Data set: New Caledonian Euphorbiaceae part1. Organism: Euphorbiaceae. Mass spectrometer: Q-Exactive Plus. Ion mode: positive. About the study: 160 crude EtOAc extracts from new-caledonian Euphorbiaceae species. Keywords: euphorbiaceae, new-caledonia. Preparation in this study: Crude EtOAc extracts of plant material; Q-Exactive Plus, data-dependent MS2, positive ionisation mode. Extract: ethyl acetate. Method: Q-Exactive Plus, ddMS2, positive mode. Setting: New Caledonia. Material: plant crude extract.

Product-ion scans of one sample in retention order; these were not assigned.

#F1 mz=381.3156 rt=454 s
{69.0704   298; 81.0704   809; 83.0860   272; 93.0703   302; 95.0859   999; 105.0701   318; 107.0858   722; 109.1014   871; 119.0855   468; 121.1012   736; 123.1170   478; 133.1012   639; 135.1169   722; 145.1012   346; 147.1167   617; 149.1326   561; 159.1168   427; 161.1323   792; 163.1479   527; 173.1326   421; 175.1481   596; 177.1275   216; 177.1636   272; 185.1324   251; 187.1480   338; 189.1272   251; 189.1637   580; 201.1635   297; 203.1434   215; 203.1795   279; 213.1639   218; 227.1798   228; 229.1946   232; 295.2419   252; 363.3048   501; 381.3145   685}

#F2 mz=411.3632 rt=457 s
{55.0549   70; 57.0343   60; 67.0550   84; 69.0706   126; 81.0706   506; 83.0863   109; 93.0705   145; 95.0861   999; 97.1016   95; 105.0704   127; 107.0860   444; 109.1016   493; 111.0807   55; 119.0860   351; 121.1015   381; 123.1172   231; 133.1014   209; 135.1172   260; 137.1328   101; 145.1012   63; 147.1170   256; 149.1327   178; 159.1173   101; 161.1329   300; 163.1485   310; 173.1328   79; 175.1485   214; 177.1640   251; 187.1485   99; 189.1642   457; 191.1798   89; 201.1643   68; 203.1800   210; 217.1959   83; 393.3517   62; 411.3643   107}

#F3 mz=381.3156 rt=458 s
{64.0434   304; 69.0705   217; 81.0704   795; 93.0703   377; 95.0859   999; 99.0809   292; 105.0701   274; 107.0858   750; 109.1014   805; 119.0857   546; 121.1013   823; 123.1169   323; 133.1013   889; 135.1169   592; 145.1013   317; 147.1168   525; 149.1325   530; 151.1479   221; 159.1167   412; 161.1324   754; 163.1479   675; 173.1327   436; 175.1480   745; 177.1641   228; 185.1324   215; 187.1482   386; 189.1637   518; 193.1585   236; 199.1480   245; 201.1637   546; 213.1632   257; 215.1797   313; 219.1743   211; 227.1794   345; 363.3043   226; 381.3147   405}

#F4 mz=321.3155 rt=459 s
{55.0550   417; 57.0343   41; 57.0706   437; 67.0549   385; 69.0705   999; 71.0497   59; 71.0861   283; 79.0547   90; 81.0704   689; 83.0860   841; 85.0652   56; 85.1016   151; 93.0703   193; 95.0859   790; 97.0652   89; 97.1015   693; 98.1048   33; 99.0808   50; 107.0859   178; 109.1015   460; 111.0808   80; 111.1171   247; 121.1013   366; 123.1170   227; 125.1327   46; 135.1168   309; 137.1326   93; 139.1119   31; 149.1324   158; 151.1480   48; 163.1481   93; 177.1636   64; 191.1791   48; 205.1955   31; 303.3044   124; 321.3150   98}

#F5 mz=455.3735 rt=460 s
{55.0549   246; 57.0341   268; 57.0706   742; 67.0548   349; 69.0704   605; 71.0861   584; 79.0548   113; 81.0704   882; 83.0860   651; 85.1016   343; 93.0702   298; 95.0859   999; 97.0652   202; 97.1015   543; 105.0699   87; 107.0858   364; 109.1014   625; 111.0806   147; 111.1170   166; 119.0857   142; 121.1013   548; 123.1169   345; 125.0963   152; 133.1013   197; 135.1169   471; 137.1324   107; 139.1116   157; 147.1172   114; 149.1325   334; 151.1117   84; 153.0906   89; 161.1323   107; 163.1479   162; 175.1479   142; 177.1638   122; 191.1793   87}

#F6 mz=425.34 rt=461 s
{69.0707   356; 81.0707   559; 83.0863   226; 93.0705   264; 95.0862   999; 97.1020   139; 105.0709   178; 107.0862   507; 109.1018   910; 119.0861   307; 121.1018   630; 123.1174   623; 133.1018   322; 135.1173   571; 137.1329   368; 145.1019   172; 147.1175   423; 149.1329   400; 159.1175   198; 161.1330   408; 163.1487   231; 173.1337   168; 175.1488   351; 177.1648   199; 186.1041   174; 187.1490   170; 189.1644   251; 191.1800   489; 201.1649   169; 203.1442   212; 203.1800   310; 215.1801   164; 217.1956   349; 229.1955   195; 285.2223   456; 425.3422   895}

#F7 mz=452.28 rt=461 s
{63.9975   69; 67.0552   22; 69.0707   30; 81.0708   51; 89.0605   79; 93.0706   23; 95.0863   62; 107.0863   40; 109.1017   48; 119.0865   23; 121.1020   47; 123.1172   22; 133.0866   23; 133.1018   30; 135.1175   29; 159.1176   29; 281.1206   22; 295.1367   25; 299.1318   22; 307.1371   23; 309.1515   28; 335.1691   21; 337.1849   23; 363.1993   23; 387.2000   85; 389.2151   183; 390.2216   25; 391.2310   999; 392.2351   187; 393.2468   642; 394.2500   112; 409.2414   197; 410.2534   43; 411.2572   404; 412.2608   68; 432.2568   23}

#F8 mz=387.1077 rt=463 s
{79.0549   49; 107.0494   410; 124.0520   51; 137.0233   56; 161.0597   66; 167.0702   999; 168.0733   44; 179.0702   94; 181.0493   304; 187.0387   72; 189.0545   129; 203.0337   81; 215.0338   322; 219.0805   62; 233.0440   107; 235.0753   60; 247.0754   169; 249.0541   59; 263.0702   138; 264.0763   45; 265.0856   83; 266.0574   60; 275.0699   210; 277.0486   44; 279.0654   54; 281.0805   158; 291.0647   64; 293.0805   437; 294.0518   82; 294.0865   101; 309.0747   236; 310.0808   72; 315.0859   120; 325.1068   161; 341.1017   112; 369.0969   119}

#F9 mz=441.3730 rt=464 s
{55.0548   71; 57.0706   105; 67.0548   100; 69.0705   183; 81.0703   718; 83.0860   144; 93.0702   154; 95.0859   999; 97.1016   95; 105.0702   120; 107.0857   320; 109.1014   534; 119.0855   139; 121.1012   337; 123.1169   322; 133.1012   178; 135.1167   280; 137.1324   768; 145.1009   102; 147.1167   213; 149.1323   245; 159.1165   128; 161.1324   188; 163.1480   96; 173.1323   112; 175.1481   130; 177.1641   89; 187.1480   131; 189.1637   120; 191.1783   72; 201.1632   84; 203.1793   115; 215.1799   92; 217.1951   116; 219.1738   83; 229.1956   68}

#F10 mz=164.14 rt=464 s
{72.9377   204; 89.0390   16; 90.9481   69; 99.9483   16; 107.0860   15; 113.9639   747; 114.9650   17; 115.9431   16; 117.0336   26; 131.9743   203; 133.9533   16; 135.0441   75; 136.0473   32; 145.0283   32; 146.0318   19; 164.1433   999}

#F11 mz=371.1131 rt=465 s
{63.9556   21; 72.0814   21; 79.0548   133; 81.0704   25; 107.0495   739; 108.0525   29; 123.0443   35; 124.0521   101; 125.0601   55; 152.0471   51; 161.0598   108; 167.0704   920; 168.0739   45; 217.0497   999; 218.0532   58; 247.0752   38; 265.0861   48; 278.0578   24; 279.0651   52; 292.0704   25; 293.0806   83; 299.0915   159; 307.0596   33; 310.0828   32; 321.0754   36; 325.1080   32; 338.0775   42; 352.0889   25; 353.1010   45}

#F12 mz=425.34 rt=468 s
{69.0706   232; 81.0705   603; 83.0862   171; 93.0705   243; 95.0861   999; 105.0703   144; 107.0860   462; 109.1017   882; 119.0860   352; 121.1016   695; 123.1172   602; 133.1015   420; 135.1172   628; 137.1328   359; 145.1011   199; 147.1169   402; 149.1328   552; 159.1172   245; 161.1327   543; 163.1485   376; 173.1327   307; 175.1485   570; 177.1642   320; 187.1486   347; 189.1642   430; 191.1797   158; 201.1640   331; 203.1799   352; 215.1797   249; 217.1950   139; 229.1956   301; 231.2119   143; 243.2112   127; 269.2270   204; 295.2426   177; 407.3698   320}

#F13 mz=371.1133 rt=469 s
{79.0549   149; 107.0497   816; 108.0530   33; 123.0444   25; 124.0523   115; 125.0604   34; 152.0474   44; 161.0600   112; 167.0706   872; 168.0741   61; 173.0601   21; 217.0500   999; 218.0532   66; 247.0761   28; 263.0710   23; 265.0868   49; 279.0662   63; 292.0715   23; 293.0811   98; 295.0965   23; 299.0922   180; 307.0617   33; 310.0845   30; 321.0770   38; 325.1085   47; 338.0776   52; 353.1016   39}

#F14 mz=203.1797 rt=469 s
{55.0550   47; 57.0705   11; 67.0549   43; 69.0706   83; 79.0548   26; 81.0706   202; 83.0864   50; 91.0547   33; 93.0706   77; 95.0861   430; 96.0894   26; 105.0704   227; 107.0861   304; 109.1017   349; 110.1051   21; 111.9686   12; 119.0859   292; 120.0894   24; 121.1017   175; 123.1172   49; 133.1016   401; 134.1051   27; 135.1171   48; 145.1017   34; 146.1051   11; 147.1171   508; 148.1205   64; 159.1171   34; 160.1237   33; 161.0966   10; 161.1329   247; 162.1363   13; 170.1089   14; 175.1487   113; 185.1326   13; 203.1799   999}

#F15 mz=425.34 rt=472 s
{69.0706   235; 81.0705   515; 83.0861   188; 93.0705   239; 95.0861   999; 105.0705   150; 107.0859   570; 109.1016   914; 119.0859   346; 121.1014   767; 123.1171   741; 133.1014   392; 135.1171   684; 137.1326   352; 145.1012   216; 147.1171   438; 149.1328   527; 159.1171   234; 161.1327   487; 163.1119   145; 163.1483   404; 173.1329   328; 175.1485   547; 177.1641   273; 187.1481   333; 189.1638   428; 201.1642   353; 203.1796   336; 213.1644   129; 215.1800   209; 217.1954   195; 229.1954   377; 231.2116   152; 269.2263   219; 295.2413   138; 407.3685   276}

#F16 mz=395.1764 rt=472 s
{57.0707   36; 69.0707   36; 81.0706   31; 95.0862   38; 96.0814   24; 98.0971   999; 99.1003   29; 109.1014   24; 145.1018   23; 182.1545   175; 294.0899   25; 311.1180   551; 312.1208   50; 395.1755   22}

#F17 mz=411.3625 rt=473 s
{55.0549   68; 57.0706   111; 67.0548   106; 69.0705   388; 81.0704   640; 83.0860   198; 85.0653   149; 93.0703   123; 95.0860   999; 96.0892   71; 97.1016   107; 105.0701   100; 107.0858   261; 109.1015   443; 119.0858   159; 121.1014   278; 123.1171   339; 133.1011   169; 135.1169   260; 137.1325   683; 145.1016   109; 147.1167   181; 149.1327   217; 159.1175   83; 161.1325   148; 163.1483   120; 173.0960   292; 173.1324   92; 175.1119   114; 175.1484   90; 187.1486   85; 189.1637   93; 191.1066   388; 191.1799   120; 201.1644   105; 203.1792   91}

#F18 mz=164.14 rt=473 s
{72.9378   223; 90.9482   74; 99.9485   18; 107.0859   23; 113.9640   806; 115.9432   22; 131.9744   189; 154.9906   18; 164.1435   999}

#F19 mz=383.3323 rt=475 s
{67.0550   176; 69.0706   203; 81.0705   622; 83.0861   162; 85.0653   134; 93.0705   277; 95.0861   999; 97.1017   140; 99.0808   282; 105.0703   236; 107.0861   522; 109.1016   834; 119.0860   302; 121.1015   706; 123.1173   333; 133.1014   621; 135.1170   585; 137.1329   144; 145.1014   189; 147.1171   459; 149.1328   506; 159.1171   268; 161.1328   585; 163.1483   631; 173.1328   211; 175.1483   393; 177.1643   218; 187.1485   287; 189.1641   368; 201.1641   277; 203.1797   221; 205.1594   318; 215.1799   241; 217.1961   148; 219.1748   177; 365.3206   178}

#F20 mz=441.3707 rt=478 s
{55.0549   332; 57.0704   431; 67.0546   206; 69.0703   598; 71.0859   332; 81.0702   619; 83.0859   645; 85.1014   176; 93.0700   227; 95.0857   972; 97.0651   120; 97.1013   387; 107.0856   396; 109.1012   999; 110.1047   153; 111.1168   176; 119.0854   179; 121.1009   624; 123.0803   124; 123.1167   395; 127.1112   181; 133.1010   229; 135.1166   615; 137.1323   222; 147.1161   260; 149.1322   372; 159.1165   160; 161.1326   200; 163.1480   151; 175.1476   202; 177.1637   144; 189.1637   166; 201.1639   122; 203.1793   173; 229.1954   144; 249.1844   157}

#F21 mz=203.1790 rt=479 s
{55.0547   32; 63.9123   72; 67.0546   34; 69.0703   75; 79.0544   24; 81.0702   226; 83.0858   23; 91.0543   30; 93.0701   93; 95.0857   532; 96.0889   20; 97.1012   12; 105.0699   182; 107.0856   353; 108.0891   18; 109.1012   354; 110.1043   19; 119.0854   275; 121.1011   175; 123.1168   64; 133.1010   315; 134.1044   25; 135.1168   38; 145.1007   32; 147.1165   509; 148.1195   43; 159.1165   43; 160.1227   23; 161.1321   252; 162.1354   22; 175.1477   149; 185.1318   32; 203.1790   999}

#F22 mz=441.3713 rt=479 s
{55.0549   429; 57.0341   261; 57.0705   927; 67.0548   281; 69.0703   904; 71.0860   573; 81.0702   637; 83.0859   755; 85.1015   378; 93.0699   214; 95.0858   999; 97.0650   141; 97.1014   511; 107.0856   511; 109.1012   975; 111.1171   218; 119.0852   137; 121.1012   652; 123.1167   339; 125.0960   162; 127.1117   122; 133.1010   235; 135.1167   519; 137.1322   184; 147.1166   164; 149.1322   365; 161.1322   202; 163.1482   288; 175.1478   185; 187.1479   156; 189.1631   164; 201.1630   134; 203.1789   122; 217.1946   135; 229.1949   111; 441.3741   140}

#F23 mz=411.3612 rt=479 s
{55.0548   131; 57.0704   335; 67.0547   208; 69.0704   592; 71.0860   300; 81.0702   999; 83.0859   276; 85.1016   208; 93.0702   309; 95.0857   996; 97.1016   214; 105.0698   390; 107.0856   430; 109.1012   551; 119.0854   258; 121.1010   422; 123.1165   260; 131.0851   198; 133.1008   340; 135.1166   352; 137.1320   230; 145.1010   321; 147.1167   302; 149.1323   156; 157.1008   403; 159.1168   319; 161.1326   217; 163.1474   164; 171.1167   169; 173.1322   137; 175.1117   198; 175.1477   150; 187.1473   146; 199.1477   129; 393.3514   123; 411.3606   128}

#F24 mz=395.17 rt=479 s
{57.0704   39; 63.9172   47; 69.0703   34; 71.0859   22; 81.0702   40; 95.0858   39; 96.0811   21; 98.0966   999; 99.1000   31; 107.0857   22; 109.1012   32; 133.1009   24; 145.1007   35; 147.1164   22; 159.1165   33; 182.1536   170; 311.1165   539; 312.1191   51; 395.1737   30}

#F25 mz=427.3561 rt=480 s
{55.0549   108; 57.0705   104; 69.0703   215; 81.0702   428; 83.0858   189; 85.0651   290; 93.0700   177; 95.0857   999; 97.1014   109; 105.0700   120; 107.0856   409; 109.1012   658; 119.0853   196; 121.1011   666; 123.1166   328; 125.0962   109; 127.1115   185; 133.1012   304; 135.1165   406; 137.1323   205; 145.1010   185; 147.1165   294; 149.1321   282; 159.1164   184; 161.1322   255; 163.1478   193; 173.1317   115; 175.1478   210; 177.1633   415; 187.1482   139; 189.1638   201; 191.1797   130; 201.1635   140; 203.1791   202; 215.1795   129; 217.1944   104}

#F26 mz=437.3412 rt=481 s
{67.0548   181; 69.0705   313; 81.0703   589; 83.0860   172; 93.0702   187; 95.0859   908; 105.0702   120; 107.0858   381; 109.1014   999; 111.1171   117; 119.0856   157; 121.1013   397; 123.1169   539; 133.1011   187; 135.0805   216; 135.1167   439; 137.1323   218; 147.1168   183; 149.0961   553; 149.1324   359; 161.1323   172; 163.1480   270; 173.1321   155; 175.0756   123; 175.1117   125; 177.1271   146; 189.1272   128; 191.1062   214; 191.1795   117; 203.1428   330; 203.1796   145; 215.1431   212; 219.1378   117; 231.1378   285; 233.1535   288; 437.3425   229}

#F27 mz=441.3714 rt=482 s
{55.0549   348; 57.0342   140; 57.0706   632; 67.0547   231; 69.0705   847; 71.0861   435; 79.0547   136; 81.0703   884; 83.0859   717; 85.1016   264; 93.0703   305; 95.0859   999; 97.1014   469; 105.0702   185; 107.0858   607; 109.1014   810; 111.1171   152; 119.0857   311; 121.1013   607; 123.1169   397; 125.0962   420; 133.1011   330; 135.1167   561; 137.1322   214; 147.1166   310; 149.1326   496; 159.1165   175; 161.1325   323; 163.1479   343; 175.1477   264; 177.1641   185; 187.1480   176; 189.1639   199; 201.1637   175; 203.1789   187; 441.3730   259}

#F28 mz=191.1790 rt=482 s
{55.0549   139; 57.0705   83; 67.0549   76; 69.0704   344; 79.0547   84; 81.0703   282; 83.0859   240; 93.0702   391; 95.0857   948; 96.0890   41; 97.0648   26; 97.1013   207; 105.0700   50; 107.0856   796; 108.0892   46; 109.1012   618; 111.1170   37; 119.0855   92; 121.1011   962; 122.1042   73; 123.1167   121; 131.0853   65; 133.1010   83; 134.1044   27; 135.0802   43; 135.1166   999; 136.1201   71; 145.1010   44; 147.1164   92; 149.0818   61; 149.1322   343; 158.1085   31; 163.0751   27; 163.1475   40; 173.1321   122; 191.1790   832}

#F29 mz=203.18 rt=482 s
{55.0550   26; 63.9495   36; 63.9532   48; 67.0550   48; 69.0706   99; 79.0549   14; 81.0706   283; 91.0548   45; 93.0705   124; 95.0862   655; 96.0894   27; 105.0704   198; 107.0860   448; 108.0894   26; 109.1017   359; 110.1050   25; 119.0860   203; 121.1015   193; 123.1174   61; 133.1016   262; 135.1170   54; 147.1171   592; 148.1198   41; 159.1171   22; 161.0826   29; 161.1329   191; 175.1489   107; 203.1799   999}

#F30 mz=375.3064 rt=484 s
{55.0554   65; 57.0711   150; 69.0711   999; 70.0746   30; 81.0710   76; 83.0868   224; 93.0711   38; 95.0868   65; 107.0868   54; 109.1024   41; 119.0867   29; 121.1026   42; 123.1181   35; 157.1024   205; 159.1183   42; 183.1187   30; 195.1186   124; 196.1262   30; 197.1343   81; 207.1180   57; 208.1265   44; 209.1341   155; 210.1391   33; 211.1499   91; 221.1341   69; 222.1420   31; 223.1499   179; 234.1416   57; 235.1500   164; 236.1561   43; 249.1658   580; 250.1731   467; 251.1812   283; 252.1859   33; 291.2136   31; 375.3082   385}

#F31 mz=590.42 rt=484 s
{95.0868   22; 145.0296   290; 146.0331   34; 177.0561   999; 178.0594   156}

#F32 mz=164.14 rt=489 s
{54.0349   58; 69.0710   44; 72.9381   257; 79.0552   51; 81.0457   53; 81.0709   48; 89.0395   122; 90.0429   32; 90.9485   115; 93.0707   63; 95.0500   37; 95.0867   50; 107.0502   59; 107.0864   163; 108.0532   28; 108.0896   36; 109.1020   40; 113.9646   999; 117.0344   225; 118.0377   132; 121.1019   82; 122.0722   96; 131.9751   261; 133.9542   27; 135.0449   545; 135.1049   62; 135.1176   28; 136.0481   312; 136.0876   34; 137.0971   48; 145.0292   302; 146.0326   212; 149.1207   44}

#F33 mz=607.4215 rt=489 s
{117.0338   27; 145.0285   362; 146.0318   40; 177.0547   999; 178.0580   145}

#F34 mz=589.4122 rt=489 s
{69.0705   21; 145.0285   286; 146.0318   36; 177.0547   999; 178.0580   153}

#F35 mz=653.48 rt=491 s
{57.0705   21; 60.0452   57; 67.0548   27; 69.0706   45; 81.0705   50; 83.0860   30; 95.0860   48; 97.1015   34; 107.0858   20; 109.1014   35; 121.1014   20; 123.1168   20; 133.1011   25; 145.0285   264; 146.0318   27; 177.0547   999; 178.0582   143; 297.2794   20; 311.2943   25}

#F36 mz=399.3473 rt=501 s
{55.0549   159; 57.0706   868; 67.0549   121; 69.0705   454; 71.0860   637; 81.0704   860; 83.0860   306; 85.1018   425; 91.0549   118; 93.0703   441; 95.0860   836; 96.0889   84; 97.1016   165; 105.0703   142; 107.0856   276; 109.1015   999; 110.1048   92; 111.0447   83; 111.0807   93; 119.0857   313; 121.1013   441; 123.1174   137; 125.0958   93; 133.1014   114; 135.1170   303; 137.1320   88; 145.1008   124; 147.1170   328; 149.1329   161; 159.1171   109; 161.1321   110; 167.0701   91; 173.1324   101; 189.0908   785; 296.2950   579; 311.2939   783}

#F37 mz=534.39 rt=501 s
{117.0336   30; 145.0284   415; 146.0317   55; 177.0546   999; 178.0579   170}

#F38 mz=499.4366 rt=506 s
{55.0550   435; 57.0342   32; 57.0706   407; 67.0549   263; 69.0341   29; 69.0705   390; 71.0861   346; 79.0549   196; 81.0704   487; 83.0497   28; 83.0860   622; 85.0653   29; 85.1017   222; 93.0701   163; 95.0859   474; 97.0652   103; 97.1016   999; 107.0858   322; 109.1015   281; 111.0806   77; 111.1171   153; 121.1013   207; 123.1171   137; 125.0963   780; 126.0994   62; 135.1168   259; 137.1325   73; 139.1118   83; 143.1065   103; 149.1326   175; 153.1271   74; 163.1478   87; 177.1635   63; 219.2098   54; 303.3041   77; 321.3157   67}

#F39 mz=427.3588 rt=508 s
{55.0550   271; 57.0706   303; 63.9143   225; 63.9181   151; 67.0548   121; 69.0705   629; 71.0862   219; 81.0705   496; 83.0860   999; 93.0702   203; 95.0859   709; 97.0652   657; 97.1016   277; 105.0701   128; 107.0858   395; 109.1015   451; 119.0854   180; 121.1016   254; 123.1170   365; 133.1011   224; 135.1170   243; 136.1202   120; 137.1328   160; 145.1011   203; 147.1170   260; 149.1324   245; 159.1164   181; 161.1327   160; 163.1481   140; 165.0909   166; 175.1119   147; 175.1487   132; 177.1279   235; 191.1064   196; 381.3516   114; 409.3459   126}

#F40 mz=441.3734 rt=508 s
{55.0549   175; 57.0706   111; 67.0548   134; 69.0706   368; 81.0705   390; 83.0861   217; 85.0653   62; 93.0703   202; 95.0860   999; 97.1015   229; 105.0703   75; 107.0859   518; 109.1015   818; 119.0858   197; 121.1013   511; 123.1169   383; 133.1018   241; 135.1169   442; 137.1326   164; 145.1010   58; 147.1169   208; 149.1327   425; 153.0909   66; 159.1166   53; 161.1334   211; 163.1483   174; 167.1066   71; 175.1483   184; 177.1635   120; 187.1479   53; 189.1638   192; 191.1793   121; 203.1800   211; 205.1957   130; 217.1951   190; 245.2265   69}
